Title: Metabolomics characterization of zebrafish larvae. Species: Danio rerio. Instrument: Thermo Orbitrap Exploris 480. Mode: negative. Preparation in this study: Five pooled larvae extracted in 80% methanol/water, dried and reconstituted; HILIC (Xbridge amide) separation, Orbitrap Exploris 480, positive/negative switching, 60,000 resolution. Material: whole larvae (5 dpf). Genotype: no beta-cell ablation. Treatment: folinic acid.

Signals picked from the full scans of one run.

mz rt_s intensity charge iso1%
191.067 448 2.0e5 - -
301.475 448 2.0e5 - -
202.120 448 1.9e5 - -
338.989 448 1.9e5 - -
302.452 448 1.7e5 - -
445.097 448 1.5e5 - -
178.960 448 1.3e5 - -
260.000 448 1.2e5 - -
262.033 448 1.1e5 - -
221.966 448 1.1e5 - -
280.450 448 1.0e5 - -
199.001 448 9.1e4 - -
223.046 448 7.9e4 - -
280.949 448 7.7e4 - -
120.032 448 2.7e5 - -
196.994 448 2.0e5 - -
300.950 448 2.0e5 - -
204.070 448 1.0e5 - -
311.469 448 8.2e4 - -
252.992 448 8.0e4 - -
115.040 449 1.2e5 - -
129.056 449 7.9e4 - -
735.171 450 8.4e4 - -
317.090 450 5.4e5 - -
306.066 450 5.2e5 2 23
311.080 450 3.3e5 - -
623.167 450 1.8e5 - -
312.579 450 1.7e5 - -
333.029 450 1.5e5 - -
346.054 450 9.5e4 - -
492.982 450 9.3e4 - -
255.039 450 7.2e4 - -
257.474 450 6.8e4 - -
274.464 450 6.7e4 - -
70.800 450 5.9e4 - -
493.984 451 5.3e5 - -
319.091 451 3.8e5 - -
273.465 451 3.7e5 2 18
212.085 451 3.1e5 - -
635.188 451 2.4e5 - -
240.977 451 2.4e5 - -
312.083 451 2.3e5 - -
269.089 451 2.1e5 - -
316.589 451 1.4e5 - -
251.962 451 1.4e5 2 31
278.976 451 1.3e5 - -
187.010 451 1.3e5 - -
246.489 451 1.1e5 - -
403.999 451 9.7e4 - -
310.578 451 9.4e4 - -
99.009 451 8.0e4 - -
306.462 451 7.1e4 - -
310.003 451 7.1e4 - -
158.939 451 6.8e4 - -
275.125 452 6.1e5 1 13
91.044 452 1.8e5 - -
886.057 452 1.6e5 - -
169.995 452 1.1e5 - -
281.972 452 1.1e5 - -
347.121 452 1.1e5 - -
450.162 452 8.4e4 - -
349.104 452 8.0e4 - -
480.135 452 7.8e4 - -
166.088 452 4.6e5 - -
350.107 452 4.4e5 - -
189.052 452 4.0e5 - -
265.068 452 2.5e5 - -
271.070 452 2.5e5 - -
159.078 452 2.4e5 - -
261.132 452 1.5e5 - -
886.210 452 1.5e5 - -
886.366 452 1.2e5 - -
885.903 452 1.2e5 - -
250.021 452 1.1e5 - -
212.065 452 9.9e4 - -
272.074 452 8.7e4 - -
359.108 452 8.7e4 - -
281.480 452 8.6e4 - -
166.095 452 8.4e4 - -
457.086 452 7.4e4 - -
165.085 452 7.2e4 - -
564.951 452 6.5e4 - -
188.035 452 6.0e4 - -
481.977 453 5.5e5 - -
217.003 453 4.7e5 1 9
201.026 453 4.2e5 - -
111.009 453 3.1e5 - -
220.119 453 2.7e5 - -
203.104 453 2.2e5 - -
365.135 453 2.0e5 1 25
258.075 453 2.0e5 - -
402.011 453 1.9e5 - -
321.060 453 1.7e5 - -
886.289 453 1.6e5 - -
206.103 453 1.5e5 - -
414.034 453 1.5e5 - -
885.979 453 1.5e5 - -
494.001 453 1.4e5 - -
291.168 453 1.4e5 - -
337.082 453 1.4e5 - -
202.987 453 1.1e5 - -
307.981 453 1.0e5 - -
318.965 453 1.0e5 - -
272.973 453 9.9e4 - -
356.099 453 9.8e4 - -
355.088 453 9.1e4 - -
301.109 453 8.5e4 - -
146.082 453 8.4e4 - -
334.437 453 7.2e4 - -
256.902 453 7.1e4 - -
157.087 453 6.4e4 - -
287.491 453 6.4e4 - -
287.125 454 4.3e5 1 13
886.135 454 1.5e5 - -
885.826 454 8.4e4 - -
385.102 454 7.1e4 - -
116.046 454 1.5e5 - -
341.076 455 3.4e5 1 9
122.970 455 7.4e4 - -
135.019 455 6.0e4 - -
521.984 456 4.7e5 1 12
442.017 456 2.4e5 - -
102.056 456 1.6e5 - -
486.221 456 1.4e5 - -
149.072 456 7.7e4 - -
195.114 456 7.5e4 - -
278.983 456 7.2e4 - -
121.016 456 7.0e4 - -
308.992 456 6.1e4 - -
237.989 457 5.0e5 - -
537.002 457 1.6e5 - -
271.473 457 1.5e5 2 35
217.989 457 1.3e5 - -
301.483 457 1.3e5 2 24
289.116 457 1.2e5 - -
513.315 457 9.2e4 - -
226.128 457 6.9e4 - -
196.895 457 2.4e5 - -
173.009 457 1.8e5 - -
129.019 457 1.1e5 - -
809.807 457 1.0e5 2 123
186.992 457 6.1e4 - -
123.061 458 4.4e5 - -
196.036 458 3.1e5 - -
216.028 458 2.9e5 - -
77.029 458 2.9e5 - -
147.030 458 1.6e5 - -
102.020 458 1.6e5 - -
134.018 458 1.0e5 - -
96.976 458 7.7e4 - -
452.049 458 7.0e4 - -
194.906 458 6.5e4 - -
216.036 458 5.8e4 - -
137.028 459 6.4e5 - -
102.056 459 6.1e5 - -
439.097 459 4.6e5 1 18
331.128 459 3.4e5 1 13
180.095 459 3.4e5 - -
189.088 459 2.6e5 1 13
893.844 459 2.3e5 2 149
181.107 459 2.3e5 - -
375.153 459 1.8e5 1 17
397.115 459 1.4e5 - -
280.088 459 1.3e5 - -
136.024 459 1.2e5 - -
170.013 459 1.1e5 - -
163.025 459 9.5e4 - -
389.168 459 9.4e4 - -
252.924 459 8.5e4 - -
119.017 459 7.3e4 - -
381.042 459 7.2e4 - -
303.095 459 6.7e4 - -
156.028 459 6.7e4 - -
893.342 459 1.3e5 - -
452.121 459 8.5e4 - -
85.030 459 6.3e4 - -
457.131 459 6.1e4 - -
175.072 460 1.5e5 - -
402.165 461 4.1e5 - -
164.039 461 3.1e5 - -
120.032 461 2.5e5 - -
365.134 461 2.1e5 - -
83.025 461 1.4e5 - -
106.041 461 1.0e5 - -
265.075 461 8.5e4 - -
294.077 461 7.7e4 - -
892.841 461 7.2e4 - -
216.099 461 6.0e4 - -
128.035 461 4.8e5 1 7
111.009 461 4.0e5 - -
518.143 461 3.8e5 1 7
109.041 461 2.7e5 - -
151.069 461 2.5e5 - -
313.113 461 2.2e5 - -
146.059 461 2.2e5 - -
265.021 461 2.0e5 - -
341.109 461 2.0e5 1 14
286.081 461 1.8e5 - -
227.065 461 1.8e5 - -
250.050 461 1.7e5 - -
408.206 461 1.7e5 - -
505.118 461 1.2e5 - -
482.102 461 1.0e5 - -
257.091 461 9.9e4 - -
298.142 461 8.6e4 - -
487.178 461 7.9e4 - -
373.209 461 7.7e4 - -
191.011 461 7.7e4 - -
437.102 461 7.5e4 - -
517.140 461 7.5e4 - -
101.072 461 6.7e4 - -
151.076 461 6.5e4 - -
329.087 461 6.5e4 - -
280.995 461 5.9e4 - -
196.073 461 5.8e4 - -
438.105 462 3.8e5 - -
125.036 462 1.8e5 - -
134.062 462 1.6e5 - -
301.117 462 6.4e4 - -
291.131 463 3.9e5 - -
336.510 463 9.5e4 - -
312.026 463 1.4e5 - -
220.062 463 1.2e5 - -
427.075 463 1.0e5 - -
323.078 463 9.6e4 - -
182.059 463 8.0e4 - -
335.139 463 7.8e4 - -
213.049 463 7.4e4 - -
229.060 463 6.9e4 - -
211.109 463 6.2e4 - -
403.195 463 6.2e4 - -
378.013 463 5.9e4 - -
97.041 463 5.7e4 - -
255.139 464 8.3e4 - -
145.008 464 7.2e4 - -
383.115 464 5.8e4 - -
119.035 465 3.0e5 - -
108.042 465 1.1e5 - -
111.009 465 3.1e5 - -
272.086 465 8.7e4 - -
72.009 465 6.6e4 - -
256.130 465 6.5e4 - -
287.101 466 4.1e5 1 10
202.012 466 3.6e5 - -
647.265 466 1.0e5 - -
314.112 466 9.3e4 - -
838.350 466 8.7e4 - -
231.060 466 6.5e4 - -
697.257 466 6.2e4 - -
276.098 467 6.6e5 - -
174.088 467 5.4e5 1 6
265.056 467 2.4e5 - -
647.766 467 2.2e5 - -
374.075 467 1.7e5 - -
272.065 467 1.2e5 - -
161.057 467 1.0e5 - -
275.094 467 9.7e4 - -
677.777 467 8.7e4 2 133
671.271 467 8.2e4 - -
223.994 467 6.7e4 - -
186.038 467 6.5e4 - -
648.268 467 3.8e5 1 7
229.023 467 2.8e5 - -
137.054 467 1.9e5 - -
342.120 468 2.6e5 1 19
113.036 468 1.2e5 - -
240.120 468 6.3e4 - -
670.770 468 5.9e4 - -
222.062 469 2.5e5 - -
239.077 469 2.1e5 - -
106.041 469 1.0e5 - -
114.020 469 7.6e4 - -
760.809 469 6.2e4 - -
761.813 470 2.6e5 2 150
120.032 470 2.0e5 - -
761.312 470 1.1e5 - -
384.098 470 1.0e5 - -
96.976 470 9.7e4 - -
729.294 470 6.4e4 - -
784.325 470 6.0e4 2 148
81.368 470 6.0e4 - -
670.275 470 5.8e4 - -
755.307 471 2.4e5 - -
780.791 471 2.1e5 2 134
754.806 471 1.5e5 1 19
188.068 471 9.6e4 - -
731.301 471 6.2e5 - -
730.800 471 3.9e5 - -
730.298 471 1.9e5 - -
196.895 471 1.4e5 - -
729.796 471 1.2e5 - -
780.290 471 1.0e5 - -
753.806 471 9.1e4 2 100
722.798 471 8.2e4 2 133
112.999 471 6.2e4 - -
167.066 471 5.9e4 - -
104.043 472 1.3e5 - -
341.109 474 2.1e5 1 13
90.650 474 6.0e4 - -
401.130 474 3.3e5 1 21
439.086 474 2.9e5 1 14
387.115 474 1.8e5 1 16
384.115 474 1.8e5 - -
807.336 474 1.0e5 - -
837.340 474 7.7e4 2 159
845.850 475 4.2e5 2 122
814.334 475 4.0e5 - -
864.828 475 3.4e5 2 130
838.842 475 2.3e5 2 151
813.832 475 2.2e5 - -
161.046 475 1.9e5 - -
90.706 475 1.3e5 - -
844.846 475 1.0e5 2 166
90.650 475 8.4e4 - -
863.323 475 7.0e4 2 127
893.876 475 6.9e4 - -
888.296 475 6.7e4 3 128
812.828 475 6.5e4 - -
156.997 476 1.6e5 - -
864.326 476 1.6e5 - -
179.038 476 1.5e5 - -
813.331 476 1.3e5 - -
96.976 476 1.1e5 - -
174.954 476 8.2e4 - -
176.949 476 8.0e4 - -
99.009 476 6.9e4 - -
357.178 476 1.9e5 1 15
761.757 476 1.6e5 2 48
806.833 476 9.2e4 - -
252.988 476 8.0e4 - -
711.233 476 7.6e4 2 52
399.155 476 6.4e4 - -
179.056 478 6.6e5 1 6
222.062 478 5.8e5 1 8
239.077 478 5.8e5 1 9
225.061 478 2.2e5 1 7
353.149 478 1.7e5 - -
451.126 478 1.5e5 - -
302.147 478 1.0e5 - -
318.169 478 7.1e4 - -
140.986 478 1.6e5 - -
413.170 478 1.3e5 - -
277.033 478 8.6e4 - -
897.367 478 7.9e4 2 130
899.374 479 6.5e5 2 167
274.141 479 4.4e5 1 13
120.032 479 2.2e5 - -
898.370 479 2.1e5 2 168
365.051 479 1.1e5 - -
85.004 480 5.6e5 - -
288.169 480 1.9e5 - -
252.039 480 1.7e5 - -
116.929 480 1.2e5 - -
270.003 480 7.1e4 - -
288.131 481 2.6e5 1 17
83.025 481 2.2e5 - -
106.041 481 1.8e5 - -
286.189 481 1.1e5 - -
102.020 481 9.5e4 - -
109.041 481 9.2e4 - -
842.784 481 6.4e4 2 54
485.161 483 7.0e4 - -
93.009 485 2.5e5 - -
78.959 485 2.3e5 - -
112.986 485 1.8e5 - -
266.088 486 6.2e4 1 19
258.182 487 1.4e5 1 20
188.104 487 9.0e4 - -
191.104 487 5.9e4 - -
228.144 487 5.7e4 - -
205.119 487 1.7e5 1 10
88.004 487 1.6e5 - -
239.115 487 8.3e4 - -
309.132 488 6.7e4 1 18
222.135 489 4.0e5 1 10
208.119 489 1.5e5 1 9
195.051 490 4.1e5 - -
155.066 490 2.7e5 - -
88.004 490 1.3e5 - -
247.093 492 6.8e4 - -
244.093 492 2.6e5 - -
267.079 492 7.2e4 - -
121.030 493 2.4e5 - -
89.024 493 1.5e5 - -
197.102 494 3.7e5 - -
93.009 494 1.9e5 - -
220.088 494 1.6e5 - -
103.015 494 1.5e5 - -
116.929 494 1.3e5 - -
98.025 494 1.0e5 - -
243.042 494 8.2e4 - -
197.109 494 6.0e4 - -
75.009 494 1.3e5 - -
102.020 494 1.1e5 - -
296.083 494 1.1e5 - -
196.099 494 5.8e4 - -
124.002 495 2.4e5 1 4
83.025 495 1.7e5 - -
119.035 496 2.5e5 - -
137.028 497 2.3e5 - -
